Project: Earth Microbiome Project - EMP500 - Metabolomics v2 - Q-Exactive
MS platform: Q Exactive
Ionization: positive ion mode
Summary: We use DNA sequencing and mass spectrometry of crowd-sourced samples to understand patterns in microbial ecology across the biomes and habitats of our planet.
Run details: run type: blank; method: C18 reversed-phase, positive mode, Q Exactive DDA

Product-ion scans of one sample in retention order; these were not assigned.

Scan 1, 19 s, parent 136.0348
Vs (50-100%): [122.019]
S (20-50%): [113.019	136.035]
M (5-20%): [75.936	76.933	84.960	97.008	99.003	104.008	117.960]
W (0-5%): [56.965	78.997	93.946	94.899	111.023	122.974	126.955]

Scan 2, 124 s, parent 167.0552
Vs (50-100%): [84.960]
M (5-20%): [102.970	124.087	149.023	167.056]
W (0-5%): [66.057	143.996	149.045]

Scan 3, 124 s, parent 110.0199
Vs (50-100%): [87.004]
M (5-20%): [77.999	96.009]
W (0-5%): [67.055	67.935	68.943	72.937	81.070	86.006	88.004	90.948]

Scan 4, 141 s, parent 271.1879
Vs (50-100%): [254.247	271.188]
M (5-20%): [100.076]
W (0-5%): [57.070	86.060	166.792]

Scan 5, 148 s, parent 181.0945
Vs (50-100%): [116.972]
S (20-50%): [139.988]
M (5-20%): [57.935	98.961	113.963	181.095]
W (0-5%): [64.002	111.969	131.974	172.016]

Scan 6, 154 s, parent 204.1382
Vs (50-100%): [113.964	204.138]
S (20-50%): [131.974	161.096]
M (5-20%): [72.937	154.990	162.099]
W (0-5%): [90.947	112.967	133.101	175.112]

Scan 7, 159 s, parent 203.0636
Vs (50-100%): [203.064]
S (20-50%): [111.968]
M (5-20%): [50.011	112.966	129.979	177.872]

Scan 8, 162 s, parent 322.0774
Vs (50-100%): [299.062]
M (5-20%): [281.050	283.030	300.063]
W (0-5%): [91.057	266.998]

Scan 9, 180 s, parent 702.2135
Vs (50-100%): [91.057	285.009	299.062	355.071	359.029]
S (20-50%): [73.047	167.055	223.064	225.043]
M (5-20%): [133.936	149.045	224.063	261.153	268.977	281.052	297.085	300.062	356.072	371.101	429.088	516.050	605.148]

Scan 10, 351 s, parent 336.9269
Vs (50-100%): [64.978]
M (5-20%): [200.952]
W (0-5%): [107.060]

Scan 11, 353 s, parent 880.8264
Vs (50-100%): [200.952]
S (20-50%): [64.978]
M (5-20%): [78.053	138.952	226.952	336.927	402.320	404.917	526.741	615.675	866.008]

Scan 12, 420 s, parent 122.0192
Vs (50-100%): [122.019]
S (20-50%): [72.937	97.008]
M (5-20%): [78.997	90.948	116.966]
W (0-5%): [53.940	55.935	60.987	62.929	70.013	70.942	79.018	80.945	84.960	99.003	99.948	104.009	113.963]

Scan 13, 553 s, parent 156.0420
Vs (50-100%): [72.937	113.964]
S (20-50%): [131.974	156.042]
M (5-20%): [72.032	74.097	90.948	114.966	115.964]

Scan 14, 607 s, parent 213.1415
Vs (50-100%): [213.141]
S (20-50%): [129.048	145.042	195.131]
M (5-20%): [159.931	179.100	197.110]

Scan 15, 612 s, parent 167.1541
Vs (50-100%): [84.960	167.154]
S (20-50%): [117.959]
M (5-20%): [102.970	118.967	120.981	124.087	125.964	126.972	135.970	143.967]
W (0-5%): [128.130	143.996	149.024	157.155]

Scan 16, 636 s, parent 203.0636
Vs (50-100%): [203.064]
S (20-50%): [111.968]
M (5-20%): [129.979]
W (0-5%): [170.914]

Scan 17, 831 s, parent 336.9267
Vs (50-100%): [64.978]
M (5-20%): [107.060	200.952]
W (0-5%): [90.977	124.087	148.087	189.113]

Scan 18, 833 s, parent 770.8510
Vs (50-100%): [158.964	226.951]
S (20-50%): [90.977]
M (5-20%): [160.958	226.931	231.128	362.926	449.990	450.062	515.251]
W (0-5%): [53.038]

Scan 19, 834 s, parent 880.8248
Vs (50-100%): [200.952]
S (20-50%): [64.978	336.927]
M (5-20%): [55.014	90.977	123.980	158.964	226.951	233.915	354.987	564.981	617.561	631.524	781.876]

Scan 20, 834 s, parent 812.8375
Vs (50-100%): [64.978	200.952]
S (20-50%): [336.928]
M (5-20%): [90.977	91.870	158.964	178.859	226.951	326.188	404.909	448.034]

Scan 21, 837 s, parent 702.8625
Vs (50-100%): [90.977	158.964	226.951]
M (5-20%): [79.919	95.091	362.927	370.845	379.325	432.016	593.209	642.251]
W (0-5%): [209.171]
